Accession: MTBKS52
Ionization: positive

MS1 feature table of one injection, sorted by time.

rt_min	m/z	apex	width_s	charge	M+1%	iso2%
0.13	117.938	2.2e1	9	-	-	-
0.14	186.963	2.9e1	4	-	-	-
0.15	241.888	8.1e0	5	-	-	-
0.16	145.931	2.2e1	5	-	-	-
0.20	128.953	2.8e1	3	-	-	-
0.20	102.093	2.3e1	9	-	-	-
0.22	135.947	1.4e1	6	-	-	-
0.23	155.002	1.6e1	9	-	-	-
0.23	111.023	1.0e1	3	-	-	-
0.23	163.937	9.1e0	6	-	-	-
0.23	112.961	8.1e0	2	-	-	-
0.25	139.964	1.5e1	4	-	-	-
0.30	303.891	1.0e1	4	-	-	-
0.33	159.959	8.1e0	3	-	-	-
0.36	117.938	2.3e1	16	-	-	-
0.36	145.929	1.9e1	4	-	-	-
0.38	114.968	1.1e1	7	-	-	-
0.39	102.093	2.0e1	7	-	-	-
0.39	112.959	1.4e1	6	-	-	-
0.39	107.949	9.1e0	7	-	-	-
0.42	258.888	1.1e1	6	-	-	-
0.43	128.955	3.1e1	21	-	-	-
0.43	143.959	2.1e1	5	-	-	-
0.46	142.963	1.7e1	10	-	-	-
0.49	117.940	2.4e1	2	-	-	-
0.49	118.941	1.9e1	5	-	-	-
0.52	107.955	8.1e0	8	-	-	-
0.57	113.964	4.9e1	14	-	-	-
0.57	185.988	8.1e0	7	-	-	-
0.57	135.947	1.6e1	5	-	-	-
0.58	102.092	2.1e1	12	-	-	-
0.58	114.973	1.1e1	9	-	-	-
0.59	130.969	3.6e1	10	-	-	-
0.62	186.960	2.5e1	11	-	-	-
0.62	155.006	1.8e1	6	-	-	-
0.64	139.962	1.4e1	4	-	-	-
0.66	118.945	1.9e1	5	-	-	-
0.66	145.928	1.5e1	3	-	-	-
0.66	107.951	1.1e1	7	-	-	-
0.68	146.166	3.1e1	4	-	-	-
0.68	101.973	6.4e0	2	-	-	-
0.69	115.994	2.6e1	4	-	-	-
0.69	100.938	7.1e0	5	-	-	-
0.70	527.887	5.4e1	3	-	-	-
0.70	116.987	2.8e1	4	-	-	-
0.70	868.857	1.6e1	3	-	-	-
0.70	203.967	1.6e1	4	-	-	-
0.70	105.968	1.2e1	4	-	-	-
0.70	758.848	1.0e1	3	-	-	-
0.70	725.875	1.0e1	2	-	-	-
0.70	102.024	9.1e0	2	-	-	-
0.70	189.095	7.1e0	3	-	-	-
0.70	455.901	7.1e0	3	-	-	-
0.71	444.834	5.4e1	3	-	-	-
0.71	269.952	5.3e1	4	-	-	-
0.71	215.913	4.9e1	3	-	-	-
0.71	411.931	4.7e1	4	-	-	-
0.71	296.947	4.6e1	4	-	-	-
0.71	301.899	3.8e1	3	-	-	-
0.71	123.042	3.5e1	4	-	-	-
0.71	242.005	2.9e1	2	-	-	-
0.71	131.041	2.6e1	4	-	-	-
0.71	445.830	2.1e1	4	-	-	-
0.71	185.964	1.9e1	4	-	-	-
0.71	871.805	1.5e1	2	-	-	-
0.72	100.025	4.5e1	4	-	-	-
0.72	127.028	3.4e1	3	-	-	-
0.72	496.913	2.7e1	3	-	-	-
0.72	113.969	2.1e1	3	-	-	-
0.73	130.042	3.6e1	4	-	-	-
0.73	105.006	2.9e1	4	-	-	-
0.73	147.053	2.7e1	4	-	-	-
0.74	149.956	2.4e1	4	-	-	-
0.78	1198.457	5.5e1	3	-	-	-
0.78	1282.408	5.1e1	3	-	-	-
0.78	1108.496	3.3e1	3	-	-	-
0.79	1031.550	5.4e1	4	-	-	-
0.79	1288.392	4.7e1	2	-	-	-
0.79	866.590	3.9e1	4	-	-	-
0.79	1193.457	2.7e1	5	-	-	-
0.79	210.885	5.0e1	2	-	-	-
0.79	1301.422	3.0e1	3	-	-	-
0.83	299.000	3.0e1	4	-	-	-
0.85	120.065	3.0e1	3	-	-	-
0.85	109.031	1.3e1	3	-	-	-
0.86	177.066	4.9e1	4	-	-	-
0.87	203.052	4.2e1	5	-	-	-
0.87	560.196	1.7e1	3	-	-	-
0.87	114.974	1.1e1	2	-	-	-
0.88	203.056	4.2e1	6	-	-	-
0.89	564.215	3.8e1	2	-	-	-
0.92	161.093	3.7e1	3	-	-	-
0.94	712.701	5.3e1	3	-	-	-
0.94	1409.459	3.1e1	2	-	-	-
0.94	115.039	3.1e1	3	-	-	-
0.94	223.063	2.4e1	4	-	-	-
0.95	1080.281	5.1e1	3	-	-	-
0.95	354.104	2.3e1	4	-	-	-
0.95	219.098	1.8e1	3	-	-	-
0.95	120.066	1.2e1	4	-	-	-
0.96	744.086	3.7e1	2	-	-	-
0.96	775.138	2.9e1	5	-	-	-
0.96	475.185	2.8e1	3	-	-	-
0.96	836.151	4.1e1	5	-	-	-
0.96	838.144	2.1e1	4	-	-	-
0.97	776.111	4.2e1	5	-	-	-
0.97	265.021	2.7e1	7	-	-	-
0.97	106.049	1.0e1	4	-	-	-
0.99	859.113	3.2e1	4	-	-	-
0.99	157.018	2.7e1	4	-	-	-
0.99	455.012	2.4e1	4	-	-	-
0.99	463.066	1.7e1	5	-	-	-
0.99	591.012	1.4e1	4	-	-	-
1.00	210.943	2.6e1	3	-	-	-
1.00	554.950	7.1e0	5	-	-	-
1.01	495.022	3.8e1	6	-	-	-
1.01	499.109	2.6e1	5	-	-	-
1.01	433.025	1.8e1	8	-	-	-
1.01	113.968	1.6e1	6	-	-	-
1.01	460.206	3.2e1	4	-	-	-
1.02	495.014	2.9e1	5	-	-	-
1.03	102.091	1.7e1	8	-	-	-
1.03	476.163	1.5e1	2	-	-	-
1.03	544.127	8.0e0	4	-	-	-
1.04	603.105	7.1e0	5	-	-	-
1.05	133.061	1.1e1	3	-	-	-
1.06	265.012	2.0e1	4	-	-	-
1.07	205.956	3.1e1	5	-	-	-
1.07	321.973	2.9e1	6	-	-	-
1.07	115.042	1.5e1	6	-	-	-
1.08	157.012	2.5e1	3	-	-	-
1.08	291.020	1.9e1	3	-	-	-
1.08	189.040	1.6e1	4	-	-	-
1.10	322.975	3.7e1	8	-	-	-
1.10	113.963	2.2e1	6	-	-	-
1.10	177.959	1.4e1	6	-	-	-
1.10	261.057	9.2e0	4	-	-	-
1.11	231.974	2.1e1	5	-	-	-
1.11	152.053	7.1e0	6	-	-	-
1.11	304.147	6.3e0	3	-	-	-
1.12	205.953	2.6e1	5	-	-	-
1.12	315.925	9.1e0	3	-	-	-
1.12	365.114	2.7e1	6	-	-	-
1.13	134.044	1.3e1	4	-	-	-
1.13	101.024	1.3e1	4	-	-	-
1.14	382.084	4.1e1	5	-	-	-
1.14	115.042	1.9e1	4	-	-	-
1.15	277.030	4.4e1	7	-	-	-
1.15	138.054	1.0e1	5	-	-	-
1.16	158.962	2.0e1	7	-	-	-
1.17	276.121	5.6e1	6	-	-	-
1.17	147.076	2.0e1	4	-	-	-
1.17	129.026	1.1e1	4	-	-	-
1.18	158.968	2.9e1	7	-	-	-
1.18	128.955	1.9e1	7	-	-	-
1.18	102.091	1.5e1	8	-	-	-
1.18	245.003	8.1e0	4	-	-	-
1.19	405.988	7.0e0	3	-	-	-
1.21	514.136	1.4e1	4	-	-	-
1.22	277.035	2.0e1	4	-	-	-
1.22	129.015	8.1e0	5	-	-	-
1.23	143.963	1.4e1	5	-	-	-
1.23	113.965	3.0e1	11	-	-	-
1.23	143.035	1.3e1	2	-	-	-
1.25	152.060	3.6e1	4	-	-	-
1.28	382.087	1.6e1	3	-	-	-
1.28	365.102	1.2e1	5	-	-	-
1.29	145.965	2.9e1	3	-	-	-
1.29	115.045	1.9e1	5	-	-	-
1.29	127.036	1.2e1	4	-	-	-
1.29	169.023	7.1e0	5	-	-	-
1.29	101.025	1.8e1	4	-	-	-
1.29	406.991	1.3e1	3	1	23	-
1.29	173.086	7.5e0	4	-	-	-
1.30	136.062	3.6e1	4	-	-	-
1.30	157.015	2.6e1	9	-	-	-
1.30	189.039	2.3e1	4	-	-	-
1.31	364.063	4.7e1	3	-	-	-
1.31	161.095	3.9e1	2	-	-	-
1.32	148.062	1.7e1	10	-	-	-
1.34	141.021	1.9e1	3	-	-	-
1.34	145.934	9.5e0	5	-	-	-
1.35	141.961	5.3e1	17	-	-	-
1.35	158.966	3.0e1	11	-	-	-
1.35	128.956	2.0e1	8	-	-	-
1.35	147.075	9.1e0	5	-	-	-
1.35	383.074	7.1e0	6	-	-	-
1.36	244.988	1.5e1	6	-	-	-
1.36	114.969	1.0e1	5	-	-	-
1.36	142.959	7.1e0	3	-	-	-
1.36	118.942	6.8e0	7	-	-	-
1.37	113.967	3.1e1	6	-	-	-
1.37	158.962	2.9e1	6	-	-	-
1.39	287.968	8.1e0	4	-	-	-
1.40	143.954	1.0e1	4	-	-	-
1.40	104.109	1.8e1	6	-	-	-
1.40	102.058	7.1e0	4	-	-	-
1.42	104.054	2.6e1	6	-	-	-
1.42	322.085	2.0e1	7	-	-	-
1.43	643.176	9.1e0	2	-	-	-
1.44	128.948	1.8e1	4	-	-	-
1.45	141.960	5.4e1	9	-	-	-
1.46	222.065	5.6e1	4	1	25	-
1.46	428.043	2.9e1	4	-	-	-
1.46	320.147	2.1e1	3	-	-	-
1.46	102.091	1.9e1	4	-	-	-
1.47	185.009	2.9e1	2	-	-	-
1.48	123.010	3.0e1	3	-	-	-
1.48	332.563	1.9e1	3	-	-	-
1.48	484.008	7.1e0	3	-	-	-
1.49	322.090	5.6e1	5	-	-	-
1.49	263.959	2.6e1	5	-	-	-
1.50	147.032	4.9e1	3	-	-	-
1.50	175.025	4.1e1	4	-	-	-
1.50	189.127	2.5e1	5	-	-	-
1.50	187.109	1.7e1	6	-	-	-
1.50	140.010	1.3e1	4	-	-	-
1.50	272.571	8.1e0	4	-	-	-
1.51	201.959	2.8e1	6	-	-	-
1.51	287.981	2.6e1	4	-	-	-
1.51	264.961	1.0e1	3	-	-	-
1.51	392.991	9.1e0	4	-	-	-
1.52	229.161	4.5e1	4	-	-	-
1.53	143.960	1.7e1	4	-	-	-
1.55	185.004	1.6e1	4	-	-	-
1.56	360.143	8.8e0	4	-	-	-
1.58	130.054	4.6e1	5	-	-	-
1.59	130.050	4.6e1	6	-	-	-
1.59	148.070	8.1e0	6	-	-	-
1.60	130.970	2.9e1	14	-	-	-
1.62	114.967	1.1e1	3	-	-	-
1.62	381.089	7.1e0	3	-	-	-
1.63	228.969	4.2e1	4	-	-	-
1.65	323.092	9.1e0	4	-	-	-
1.66	127.039	9.1e0	9	-	-	-
1.67	102.093	2.2e1	26	-	-	-
1.67	139.003	1.3e1	8	-	-	-
1.67	166.056	2.2e1	5	-	-	-
1.67	118.940	8.1e0	4	-	-	-
1.68	182.085	1.2e1	7	-	-	-
1.68	290.572	8.1e0	4	-	-	-
1.70	121.064	1.1e1	5	-	-	-
1.71	145.928	1.1e1	9	-	-	-
1.72	538.120	9.1e0	5	-	-	-
1.72	143.033	8.1e0	4	-	-	-
1.74	130.049	2.7e1	13	-	-	-
1.75	643.177	1.8e1	3	-	-	-
1.76	140.993	7.1e0	3	-	-	-
1.77	128.952	2.9e1	11	-	-	-
1.77	322.592	2.2e1	3	-	-	-
1.78	385.083	9.1e0	4	-	-	-
1.80	130.052	2.9e1	10	-	-	-
1.80	130.966	2.3e1	4	-	-	-
1.81	643.166	2.5e1	3	1	36	-
1.82	330.061	5.2e1	3	-	-	-
1.82	102.095	1.8e1	3	-	-	-
1.82	118.944	1.0e1	4	-	-	-
1.84	169.018	9.7e0	4	-	-	-
1.84	205.035	2.7e1	3	-	-	-
1.85	102.092	2.4e1	13	-	-	-
1.85	114.970	1.5e1	5	-	-	-
1.85	159.030	9.1e0	7	-	-	-
1.86	229.156	4.4e1	7	-	-	-
1.86	145.011	1.3e1	6	-	-	-
1.87	361.009	1.0e1	3	-	-	-
1.88	484.121	4.9e1	3	-	-	-
1.88	119.050	4.5e1	3	-	-	-
1.88	538.139	2.2e1	3	-	-	-
1.88	213.130	1.0e1	3	-	-	-
1.88	117.942	1.0e1	4	-	-	-
1.89	152.058	3.1e1	3	-	-	-
1.89	219.136	2.2e1	3	-	-	-
1.89	347.054	1.3e1	4	-	-	-
1.89	243.049	1.0e1	4	-	-	-
1.89	219.056	1.2e1	4	-	-	-
1.89	129.017	9.1e0	6	-	-	-
1.90	247.133	2.1e1	4	-	-	-
1.92	143.965	1.3e1	6	-	-	-
1.93	158.963	4.9e1	28	-	-	-
1.93	142.052	1.6e1	4	-	-	-
1.93	155.004	1.5e1	11	-	-	-
1.94	114.977	1.6e1	4	-	-	-
1.95	169.017	2.2e1	3	-	-	-
1.96	778.288	8.1e0	2	-	-	-
1.96	112.959	8.1e0	4	-	-	-
1.97	260.163	3.0e1	3	-	-	-
1.98	247.134	2.2e1	4	-	-	-
1.98	114.974	1.0e1	4	-	-	-
2.00	111.021	1.4e1	4	-	-	-
2.01	142.960	6.6e0	6	-	-	-
2.02	116.071	1.3e1	2	-	-	-
2.05	139.028	9.1e0	3	-	-	-
2.06	202.950	9.1e0	5	-	-	-
2.07	186.078	6.3e0	3	-	-	-
2.08	130.970	3.6e1	8	-	-	-
2.10	241.160	2.1e1	3	-	-	-
2.10	154.999	1.9e1	4	-	-	-
2.10	326.178	8.4e0	4	-	-	-
2.11	143.958	1.2e1	6	-	-	-
2.12	156.966	6.9e0	8	-	-	-
2.14	157.999	1.4e1	7	-	-	-
2.16	114.973	1.5e1	8	-	-	-
2.18	111.977	8.4e0	4	-	-	-
2.19	203.079	1.0e1	4	-	-	-
2.22	128.954	3.8e1	27	-	-	-
2.22	186.958	2.5e1	4	-	-	-
2.22	111.022	1.5e1	4	-	-	-
2.22	155.000	2.3e1	2	-	-	-
2.23	143.962	8.1e0	7	-	-	-
2.26	158.004	1.6e1	4	-	-	-
2.27	111.019	1.4e1	4	-	-	-
2.27	151.096	1.2e1	5	-	-	-
2.27	179.079	8.1e0	5	-	-	-
2.29	253.128	8.1e0	2	-	-	-
2.31	538.140	4.6e1	4	-	-	-
2.31	141.055	1.2e1	3	-	-	-
2.32	139.026	9.6e0	5	-	-	-
2.33	189.123	2.0e1	4	-	-	-
2.33	286.142	1.0e1	4	-	-	-
2.33	346.190	6.9e0	4	-	-	-
2.34	156.968	8.9e0	3	-	-	-
2.34	112.019	8.0e0	6	-	-	-
2.39	128.952	3.5e1	3	-	-	-
2.39	145.935	1.2e1	5	-	-	-
2.41	130.969	3.9e1	13	-	-	-
2.41	156.963	6.9e0	4	-	-	-
2.43	143.962	9.1e0	2	-	-	-
2.44	115.969	1.1e1	10	-	-	-
2.44	145.930	1.1e1	8	-	-	-
2.46	138.058	1.6e1	3	-	-	-
2.46	143.957	1.1e1	9	-	-	-
2.47	114.973	1.9e1	5	-	-	-
2.47	154.996	1.8e1	4	-	-	-
2.47	158.004	1.4e1	7	-	-	-
2.47	139.021	8.0e0	4	-	-	-
2.51	189.957	2.0e1	3	-	-	-
2.51	112.957	1.1e1	6	-	-	-
2.52	186.958	3.0e1	18	-	-	-
2.53	155.005	1.8e1	8	-	-	-
2.55	131.050	4.6e1	3	-	-	-
2.55	100.511	8.9e0	5	-	-	-
2.55	103.056	3.1e1	2	-	-	-
2.55	111.019	1.4e1	6	-	-	-
2.57	435.168	6.8e0	3	-	-	-
2.58	236.948	9.1e0	3	-	-	-
2.59	111.022	2.6e1	13	-	-	-
2.59	114.974	1.1e1	5	-	-	-
2.61	130.970	3.8e1	5	-	-	-
2.62	215.144	7.1e0	3	-	-	-
2.63	398.163	8.1e0	3	-	-	-
2.64	110.015	7.3e0	5	-	-	-
2.64	228.126	7.1e0	4	-	-	-
2.65	203.144	2.8e1	3	-	-	-
2.65	117.940	7.5e0	6	-	-	-
2.66	370.002	4.9e1	3	-	-	-
2.66	128.955	4.2e1	10	-	-	-
2.66	217.104	1.1e1	2	-	-	-
2.66	185.986	7.1e0	7	-	-	-
2.67	139.030	1.2e1	3	-	-	-
2.69	102.093	2.7e1	23	-	-	-
2.70	158.081	8.1e0	7	-	-	-
2.71	404.152	1.0e1	4	-	-	-
2.72	186.959	2.9e1	9	-	-	-
2.72	159.972	9.6e0	4	-	-	-
2.72	115.963	6.7e0	4	-	-	-
2.73	158.004	1.6e1	4	-	-	-
2.73	110.021	1.2e1	3	-	-	-
2.73	112.957	1.1e1	11	-	-	-
2.74	130.967	4.5e1	6	-	-	-
2.79	111.984	1.4e1	5	-	-	-
2.79	169.974	1.0e1	2	-	-	-
2.82	128.953	4.2e1	17	-	-	-
2.82	114.967	7.1e0	4	-	-	-
2.86	259.051	1.4e1	4	-	-	-
2.88	142.965	8.1e0	9	-	-	-
2.91	186.958	2.7e1	10	-	-	-
2.92	130.969	4.5e1	22	-	-	-
2.93	350.074	2.3e1	3	-	-	-
2.93	243.132	1.6e1	3	-	-	-
2.93	314.195	1.6e1	3	-	-	-
2.93	201.004	8.1e0	7	-	-	-
2.94	102.017	8.5e0	6	-	-	-
2.95	159.969	1.0e1	4	-	-	-
2.97	100.511	8.1e0	7	-	-	-
2.98	115.965	1.4e1	16	-	-	-
2.99	235.068	9.5e0	3	-	-	-
2.99	112.960	1.2e1	6	-	-	-
3.01	111.020	2.5e1	14	-	-	-
3.01	499.118	7.1e0	5	-	-	-
3.04	155.000	1.9e1	3	-	-	-
3.04	182.970	8.9e0	4	-	-	-
3.06	501.130	3.5e1	3	-	-	-
3.08	128.953	4.1e1	13	-	-	-
3.09	231.173	3.1e1	3	-	-	-
3.10	116.074	1.4e1	4	-	-	-
3.10	434.165	8.1e0	3	-	-	-
3.10	185.987	7.5e0	8	-	-	-
3.10	111.988	1.1e1	11	-	-	-
3.10	112.016	9.1e0	5	-	-	-
3.14	229.159	4.2e1	5	-	-	-
